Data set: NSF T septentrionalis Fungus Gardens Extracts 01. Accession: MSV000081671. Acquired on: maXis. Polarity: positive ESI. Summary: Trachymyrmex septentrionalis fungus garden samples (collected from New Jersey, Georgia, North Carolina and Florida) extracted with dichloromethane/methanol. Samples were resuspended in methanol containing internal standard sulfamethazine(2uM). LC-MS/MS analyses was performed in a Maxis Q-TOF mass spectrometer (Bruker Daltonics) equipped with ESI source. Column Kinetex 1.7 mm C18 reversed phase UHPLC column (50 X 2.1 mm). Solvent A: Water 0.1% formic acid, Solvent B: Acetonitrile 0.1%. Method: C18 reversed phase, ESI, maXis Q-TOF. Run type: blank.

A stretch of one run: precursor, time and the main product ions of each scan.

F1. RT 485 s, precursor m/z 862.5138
262.058 87
283.017 292
284.022 62
338.286 78
372.095 72
415.220 70
503.339 136
576.502 95
589.485 78
599.505 153
599.572 76
600.509 99
601.507 75
602.526 145
621.489 417
622.488 220
745.477 873
746.469 313
748.612 69
766.527 62
804.556 999
805.557 450
820.426 64
820.512 80
827.471 78
828.615 65
858.504 64
859.516 91

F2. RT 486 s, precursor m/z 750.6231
184.074 184
236.157 65
285.235 75
319.186 108
339.290 91
341.300 69
436.406 95
449.201 66
478.336 75
488.390 180
489.401 143
491.414 89
499.381 108
510.269 62
512.399 95
540.848 68
559.949 65
562.494 77
563.489 78
575.496 117
576.506 115
590.382 75
640.516 71
660.521 89
736.603 89
747.478 66
748.590 142
750.621 999

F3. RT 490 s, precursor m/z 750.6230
174.137 47
184.073 155
210.159 61
227.226 65
239.237 56
266.257 80
277.215 51
327.303 49
448.284 49
458.279 51
468.304 52
474.374 92
475.384 63
477.419 64
484.418 56
486.379 47
488.391 167
496.381 51
498.383 178
499.380 71
511.231 64
563.491 58
575.504 57
605.539 49
720.597 56
735.588 62
748.605 130
750.622 999

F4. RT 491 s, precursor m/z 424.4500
226.176 88
324.329 75
349.180 82
381.331 71
418.055 95
424.453 999

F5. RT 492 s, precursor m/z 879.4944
214.162 137
228.182 155
256.125 175
283.015 282
286.994 157
304.998 300
327.099 197
337.166 236
395.191 161
422.118 137
474.206 141
502.330 443
532.316 242
553.495 151
575.501 495
576.528 268
577.516 228
579.511 139
599.499 250
621.497 195
667.375 137
683.447 159
737.604 145
760.601 276
778.548 181
877.533 145
877.734 171
879.503 999

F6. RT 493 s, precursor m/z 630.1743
203.123 109
207.034 163
223.062 420
225.051 496
225.841 89
227.041 120
266.995 174
268.977 159
281.048 122
283.038 108
299.065 283
300.066 221
303.020 192
330.217 74
335.168 84
337.202 89
342.029 118
343.990 110
355.069 999
356.071 419
359.033 83
361.027 75
368.345 84
373.087 117
376.073 93
416.053 85
430.092 114
514.497 87

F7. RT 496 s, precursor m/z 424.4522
195.091 52
227.026 86
252.116 79
252.140 41
267.167 79
275.161 27
296.713 98
312.106 40
406.417 51
424.450 999

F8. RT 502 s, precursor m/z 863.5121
207.107 94
224.034 96
262.055 351
264.062 120
283.019 126
283.161 94
442.252 93
499.300 93
519.297 123
599.504 255
600.497 220
601.511 90
603.534 112
604.533 94
621.485 743
622.501 275
624.500 91
660.412 93
745.476 999
746.477 481
747.480 255
752.440 104
804.549 989
805.551 611
806.569 187
827.468 106
854.482 90
860.565 98

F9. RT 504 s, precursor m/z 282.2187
280.257 103
282.221 999

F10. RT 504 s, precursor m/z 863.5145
173.133 72
250.085 55
262.047 158
283.261 69
284.021 56
314.281 136
322.064 79
345.236 75
535.293 64
554.045 73
575.502 56
599.514 196
601.516 122
606.530 67
621.477 373
622.494 223
666.402 68
745.482 657
745.776 79
746.478 331
761.487 107
802.561 59
804.544 999
805.550 438
806.558 188
807.582 75
827.478 61
861.142 58

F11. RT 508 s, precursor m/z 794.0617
184.073 999
185.072 82
209.151 58
220.162 95
236.161 165
248.160 61
250.179 429
251.185 93
266.179 196
267.181 66
362.300 72
498.374 61
502.341 57
575.488 58
576.524 69
599.499 105
621.490 240
622.457 68
622.493 72
711.429 65
745.477 452
746.474 208
747.477 72
782.567 465
783.566 295
790.630 118
790.670 66
792.486 58

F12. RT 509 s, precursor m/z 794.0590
184.072 999
185.075 63
206.051 60
251.161 58
266.171 81
337.280 54
406.316 57
409.325 54
419.776 63
428.288 63
464.128 58
502.323 127
518.230 55
520.365 54
521.363 60
576.513 66
599.505 63
606.554 62
621.490 328
622.489 120
737.610 70
745.471 400
746.478 218
771.418 54
782.564 353
783.578 204
791.601 54
791.666 67

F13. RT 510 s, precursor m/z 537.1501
207.031 54
223.063 649
224.065 58
225.044 513
226.043 82
227.024 50
228.022 56
266.997 196
268.980 90
281.054 158
282.049 43
282.286 40
285.008 999
286.008 248
288.010 64
299.059 640
300.065 185
301.068 43
302.054 43
303.018 98
344.975 65
355.072 789
356.070 290
357.061 62
358.080 42
359.028 125
373.083 125
375.082 45

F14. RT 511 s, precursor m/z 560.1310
223.059 76
224.062 83
225.060 147
226.044 96
227.036 132
229.019 69
229.044 66
268.002 61
268.990 40
270.001 84
272.973 58
284.046 77
286.009 83
287.008 155
288.007 88
289.010 75
299.064 112
301.060 208
302.060 85
303.058 57
305.014 45
344.013 44
356.070 62
357.067 191
358.068 134
359.066 87
417.130 42
560.130 999

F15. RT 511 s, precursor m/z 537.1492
223.063 563
224.063 171
225.042 691
226.047 161
227.028 120
227.040 144
266.999 374
268.982 242
281.049 250
283.028 74
285.009 892
286.008 349
287.010 186
299.061 701
300.061 211
301.063 91
303.020 291
304.025 97
305.020 72
326.964 96
342.021 82
355.070 999
356.067 228
357.071 193
358.065 67
359.029 128
371.101 116
373.080 94

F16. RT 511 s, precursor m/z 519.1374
182.236 51
210.085 120
239.102 109
241.107 80
256.303 101
266.031 77
271.132 98
278.217 114
281.051 262
282.059 107
282.118 78
283.030 103
299.062 999
300.059 536
301.065 149
325.986 164
326.959 152
346.978 315
351.187 121
359.052 103
362.976 83
391.402 109
516.397 98
516.454 100
516.525 115

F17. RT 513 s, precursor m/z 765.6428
184.073 38
236.149 188
237.156 24
240.236 53
242.042 24
264.241 32
314.278 33
480.366 65
482.379 55
484.396 73
497.356 24
498.382 249
499.383 124
500.393 244
501.396 48
502.409 483
503.412 218
576.504 175
577.509 173
578.513 108
601.519 60
623.502 67
638.260 27
761.486 29
761.613 250
762.622 573
763.628 345
765.643 999

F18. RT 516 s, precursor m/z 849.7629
239.235 73
249.161 51
261.188 49
362.990 41
422.149 41
474.375 84
499.454 51
505.367 45
524.341 41
524.383 83
525.554 47
575.500 999
575.768 41
576.513 197
589.513 75
595.479 47
654.350 60
734.585 51
736.599 84
745.488 80
764.901 45
791.701 42
792.662 62
792.761 41
808.007 258
832.596 53
833.647 41
849.760 302

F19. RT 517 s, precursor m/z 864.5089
184.075 107
257.115 88
262.046 109
576.501 65
599.501 148
600.512 146
601.519 99
602.524 118
603.523 76
603.573 67
621.487 423
622.480 214
667.352 83
691.338 71
691.400 88
736.588 78
745.472 603
745.766 82
746.486 214
747.489 94
748.368 64
748.479 100
769.295 78
804.555 999
805.552 753
806.557 250
807.590 70
828.379 69

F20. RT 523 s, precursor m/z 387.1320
193.097 37
207.030 32
215.960 30
221.061 47
223.059 39
225.043 32
226.050 28
226.239 54
227.019 105
233.080 31
264.968 27
265.017 75
266.018 36
266.997 30
268.003 49
281.048 247
282.057 136
283.031 233
284.028 61
285.027 32
285.049 30
299.062 999
300.062 101
301.027 35
301.061 101
302.061 34
341.183 36
385.324 33

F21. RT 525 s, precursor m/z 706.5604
223.064 144
225.043 101
236.148 135
268.977 34
281.050 57
285.010 36
299.055 138
341.012 48
343.216 32
355.069 226
357.084 54
359.032 68
361.035 41
373.086 34
428.345 49
429.088 45
446.345 285
447.356 46
452.343 43
454.354 41
470.350 147
471.349 48
472.364 313
473.372 55
474.383 70
496.366 47
498.375 99
706.559 999

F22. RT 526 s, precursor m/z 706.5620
205.104 47
223.060 102
225.041 54
227.022 43
236.149 144
268.971 34
299.059 57
325.716 49
355.075 87
357.064 36
359.030 64
429.088 43
431.084 45
444.334 40
446.351 269
447.355 77
470.348 169
471.365 53
472.359 337
473.352 46
474.373 74
475.374 61
496.361 48
498.373 162
499.391 42
547.834 38
686.563 40
706.558 999

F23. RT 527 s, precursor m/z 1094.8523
198.053 64
229.136 77
259.135 93
296.134 84
309.282 190
340.198 71
367.244 93
383.249 67
426.064 78
431.369 73
468.298 71
478.372 84
496.355 999
497.362 122
500.386 69
504.114 63
531.378 85
601.537 65
619.350 86
654.358 77
684.479 73
702.345 68
703.581 94
779.590 76
804.539 229
805.568 70
977.359 63
1094.851 370

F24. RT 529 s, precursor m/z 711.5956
183.997 70
190.110 60
201.170 62
236.149 226
263.233 67
263.270 59
280.270 67
306.279 81
345.011 64
382.173 62
446.349 297
447.349 231
456.374 111
470.345 87
472.358 269
474.377 153
475.384 65
481.382 80
498.384 119
500.396 70
575.503 999
599.490 80
599.941 60
707.574 242
708.574 992
709.150 170
709.581 982
711.594 286

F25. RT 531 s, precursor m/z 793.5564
184.074 999
197.068 90
223.971 81
243.210 79
252.183 66
299.960 70
306.285 69
311.291 72
502.314 72
503.320 90
515.326 71
575.505 73
621.502 181
622.487 164
623.255 67
707.486 72
711.429 72
719.463 72
732.701 66
745.477 412
746.487 201
747.464 62
758.630 93
779.629 62
782.569 412
783.566 338
790.437 71
790.663 173

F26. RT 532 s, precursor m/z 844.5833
165.101 58
246.088 999
247.094 92
249.061 71
279.073 47
281.179 55
283.012 46
300.291 44
301.143 60
319.183 51
333.203 59
418.786 53
493.250 80
518.372 45
562.271 52
563.493 50
564.518 68
573.483 54
575.514 117
602.355 65
617.516 48
661.306 71
762.042 55
786.490 104
789.542 55
825.625 49
840.726 51
842.660 103

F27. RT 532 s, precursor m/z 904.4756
225.187 152
225.213 137
283.992 181
292.224 145
303.987 211
305.982 999
333.127 173
353.177 157
363.152 148
369.354 169
373.206 171
379.275 150
498.378 153
503.334 176
531.248 141
601.510 203
605.539 204
613.160 141
758.465 143
760.483 153
784.579 136
795.348 146
800.501 152
803.527 169
812.528 145
901.575 234
902.743 178
904.465 351

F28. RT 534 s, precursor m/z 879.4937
220.037 292
247.244 172
259.125 211
260.922 207
267.147 207
295.969 232
304.992 207
308.296 172
336.168 180
411.189 193
502.330 999
503.329 570
575.507 703
576.504 201
577.513 381
578.542 203
601.514 213
629.546 191
736.622 274
760.478 170
760.627 211
761.629 240
764.636 238
817.749 172
818.753 218
877.694 330
877.751 931
879.498 750

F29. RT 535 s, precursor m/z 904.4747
263.234 200
279.230 139
288.987 144
303.144 177
305.977 999
306.988 168
313.273 150
355.212 204
525.477 166
532.258 133
543.343 144
550.487 127
564.674 228
575.497 195
576.511 241
579.296 175
601.546 194
603.533 634
621.474 165
661.310 168
717.456 144
739.561 143
766.522 129
768.701 131
786.503 126
786.600 166
800.584 129
904.485 235

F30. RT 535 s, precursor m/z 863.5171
262.056 145
461.198 123
465.310 146
489.349 137
502.320 247
523.187 134
553.515 124
576.511 167
595.511 123
599.496 155
601.514 265
606.408 119
621.501 453
622.498 159
623.495 280
673.894 129
739.418 162
745.475 674
746.478 395
747.474 156
804.549 999
805.553 599
806.552 141
812.633 149
826.479 134
860.224 138
860.601 158
861.158 137

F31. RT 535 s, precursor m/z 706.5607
189.121 33
204.093 29
208.116 29
236.150 76
250.254 28
299.052 27
344.996 30
428.333 52
429.358 31
444.335 65
446.347 439
447.342 119
452.340 89
454.345 27
455.357 41
470.347 191
471.351 110
472.365 229
473.366 56
474.377 183
475.392 61
480.380 27
488.786 31
496.366 64
498.374 155
499.379 84
642.544 35
706.562 999

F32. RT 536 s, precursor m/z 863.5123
254.237 146
262.056 170
283.022 300
285.026 187
301.133 142
355.194 139
383.238 178
482.404 180
565.175 178
576.492 146
601.526 512
602.548 139
603.536 399
621.483 811
622.501 439
736.600 141
739.425 178
745.482 921
746.495 215
772.493 146
804.553 999
805.553 970
806.605 149
844.732 154
859.523 142
860.172 187
860.568 161
860.616 153

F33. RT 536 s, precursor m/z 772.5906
184.072 999
207.138 83
219.005 94
235.109 87
321.008 94
349.274 118
364.273 94
375.196 87
474.152 98
489.220 85
492.410 122
493.384 107
575.504 149
576.516 127
589.510 127
600.490 118
601.526 167
613.519 107
629.790 90
639.252 103
643.487 113
673.544 110
685.540 381
686.533 92
689.522 97
699.562 94
748.101 110
751.586 132

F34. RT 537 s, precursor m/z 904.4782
184.071 494
209.061 151
221.040 186
263.248 190
283.989 153
305.088 266
305.983 999
306.986 660
322.301 153
327.124 253
374.180 190
569.075 157
575.506 195
600.494 191
601.506 159
606.232 160
607.265 202
621.484 206
622.292 151
709.565 151
735.914 173
746.480 150
803.549 202
804.535 157
806.559 159
836.501 180
902.621 173
904.465 804

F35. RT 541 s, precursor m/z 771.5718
184.074 999
185.077 59
230.191 57
263.227 79
297.138 62
309.277 61
337.274 91
340.259 60
363.289 60
375.048 73
410.315 62
473.154 60
474.384 51
499.378 74
507.406 61
575.497 52
589.499 57
599.503 107
600.502 73
601.539 54
603.538 60
627.535 111
628.526 72
629.553 86
685.531 147
687.534 91
767.637 110
769.724 76

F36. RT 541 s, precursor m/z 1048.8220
203.101 106
230.097 117
237.230 109
273.256 125
275.207 97
295.264 154
309.279 999
310.280 489
356.235 94
487.190 107
494.352 109
509.296 109
526.184 116
574.382 92
575.490 95
576.504 91
578.481 101
603.606 94
605.224 110
653.498 118
734.607 94
741.611 94
745.468 92
880.489 99
1030.792 150
1043.786 94
1045.845 128
1046.827 245

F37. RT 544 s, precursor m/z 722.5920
184.072 191
222.130 134
236.144 230
239.089 99
239.235 124
264.240 113
308.287 100
309.273 112
367.295 103
369.260 145
402.770 106
460.362 535
461.367 131
472.362 121
474.379 202
482.383 96
485.397 105
491.352 93
498.379 227
576.500 226
577.512 404
578.509 443
579.519 141
580.529 257
678.607 101
720.472 127
720.569 394
722.588 999

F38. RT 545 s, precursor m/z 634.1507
223.065 50
225.066 103
226.047 37
229.012 28
268.001 55
268.993 55
270.977 30
271.976 30
286.012 94
287.006 126
299.059 117
300.069 44
301.061 54
302.059 88
343.017 43
344.013 64
355.067 76
356.069 167
357.067 295
358.070 239
359.030 30
359.065 108
360.032 68
361.022 35
362.028 75
363.018 44
374.110 28
634.151 999

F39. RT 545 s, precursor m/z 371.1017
191.083 172
225.037 81
230.998 103
250.963 118
251.968 100
255.113 145
261.026 105
266.996 440
268.977 590
269.980 340
281.050 148
283.034 148
285.008 999
285.074 101
286.019 195
287.008 130
299.063 737
300.061 90
303.021 161
304.014 107
305.020 141
369.236 194
369.293 154
369.422 76

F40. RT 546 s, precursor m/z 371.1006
201.022 86
207.102 83
227.049 76
240.942 60
248.989 124
250.971 136
266.995 290
267.025 101
267.998 254
268.260 108
268.981 425
269.974 81
269.997 75
270.973 52
281.050 330
283.033 221
285.009 948
286.003 157
286.051 65
287.004 277
299.061 999
300.069 221
303.019 326
314.017 73
322.077 68
328.258 57
339.032 108
368.423 67

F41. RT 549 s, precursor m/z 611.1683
223.064 120
224.063 100
267.001 220
268.981 98
283.262 90
285.012 324
285.091 111
286.015 327
287.005 146
289.005 112
299.058 336
300.061 246
340.729 93
342.014 117
355.069 999
356.069 178
357.074 167
359.033 213
359.081 136
360.025 150
371.099 204
373.078 154
399.940 93
421.000 135
569.215 103
591.241 102
608.485 113
609.335 174

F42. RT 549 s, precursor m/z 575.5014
179.106 84
242.196 162
269.074 109
272.140 84
272.204 131
300.130 78
305.261 97
308.293 999
309.290 95
319.200 104
339.991 80
349.257 92
368.396 75
414.264 104
427.200 98
440.800 129
457.179 76
461.257 120
516.406 75
529.199 122
545.309 75
545.549 95
572.522 109
572.613 109
573.359 126
573.396 131
573.491 70
575.499 89

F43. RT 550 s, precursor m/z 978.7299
199.082 136
230.044 277
239.185 162
283.264 911
284.266 265
309.277 999
337.265 151
355.079 182
355.192 194
355.906 134
377.899 127
387.204 138
415.084 148
431.218 182
437.204 150
459.379 136
483.298 158
575.508 165
600.303 146
600.495 138
655.416 132
710.396 136
733.484 270
804.548 146
819.441 136
859.391 162
975.725 150
976.746 206

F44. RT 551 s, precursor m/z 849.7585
191.178 49
214.059 74
225.041 70
246.092 80
247.090 56
262.077 48
263.238 52
264.242 55
275.114 422
284.188 53
299.061 48
313.272 74
335.078 46
355.199 49
359.035 60
509.310 47
566.341 44
575.502 999
576.508 339
577.511 79
728.485 47
733.481 78
736.607 75
807.997 190
846.669 70
847.593 54
847.646 151
849.762 710

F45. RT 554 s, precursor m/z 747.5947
184.074 962
185.077 283
227.030 103
249.249 133
263.235 122
306.293 103
480.367 169
484.362 579
485.369 313
486.371 113
487.381 164
488.394 853
489.402 162
498.375 530
499.380 106
561.471 102
563.503 530
564.511 171
575.508 206
576.509 228
577.517 111
602.519 299
603.535 450
604.531 514
605.551 133
744.575 103
745.556 405
747.593 999

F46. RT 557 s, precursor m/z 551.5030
239.237 183
243.233 116
268.974 274
296.254 229
296.295 496
310.311 999
314.956 306
334.312 243
352.309 204
355.060 218
373.076 148
373.227 246
391.121 387
451.393 285
465.247 172
484.123 113
495.326 186
522.519 134
535.450 324
548.512 334
548.620 183
548.789 144
549.065 243
549.324 285
549.494 345
549.541 271

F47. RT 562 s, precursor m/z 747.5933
184.073 335
236.148 89
237.159 63
239.236 75
245.230 50
265.251 45
309.288 77
466.360 81
470.396 56
480.368 124
484.362 495
485.366 64
486.388 82
488.391 230
489.391 56
498.374 451
499.377 120
561.488 57
563.495 61
575.501 188
576.504 119
577.515 51
602.525 156
603.539 138
604.529 132
605.534 52
745.563 82
747.597 999

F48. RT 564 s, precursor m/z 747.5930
184.075 216
236.149 90
237.155 41
309.294 54
467.376 36
470.384 59
474.376 48
474.417 32
480.370 79
484.365 449
485.366 164
486.380 79
487.392 33
488.395 306
489.396 40
498.380 479
499.388 120
561.475 56
563.502 71
575.508 91
576.503 32
601.503 33
602.527 61
603.538 88
744.426 33
744.561 47
745.555 64
747.590 999

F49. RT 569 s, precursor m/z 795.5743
184.073 999
185.083 101
223.083 112
502.336 79
534.268 46
601.521 129
602.537 52
623.498 163
624.503 98
625.537 46
626.477 39
721.496 67
734.605 58
747.496 477
748.496 350
749.499 135
759.567 41
759.612 42
781.553 49
782.584 52
784.585 491
784.653 40
785.590 233
786.584 127
792.569 108
792.659 57
793.567 71
795.563 43

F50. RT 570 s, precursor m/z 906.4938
184.073 193
246.904 72
257.968 67
284.002 174
285.006 64
303.976 111
305.982 999
306.981 109
307.142 195
307.984 83
309.148 66
309.173 85
329.131 63
332.140 56
334.120 65
394.285 62
525.124 57
576.526 61
602.521 121
627.201 59
627.526 61
631.248 84
632.260 61
785.593 82
903.658 75
904.717 64
904.983 62
906.494 477

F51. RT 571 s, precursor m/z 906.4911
184.072 132
231.105 58
241.198 59
262.083 80
269.013 61
283.263 326
283.991 93
303.986 61
305.981 999
306.981 259
307.141 346
311.113 64
460.302 58
504.364 68
505.366 79
536.304 54
572.240 66
602.522 58
603.538 56
623.293 61
631.256 131
691.559 65
762.488 66
842.017 74
902.617 75
903.561 63
904.511 58
906.498 499
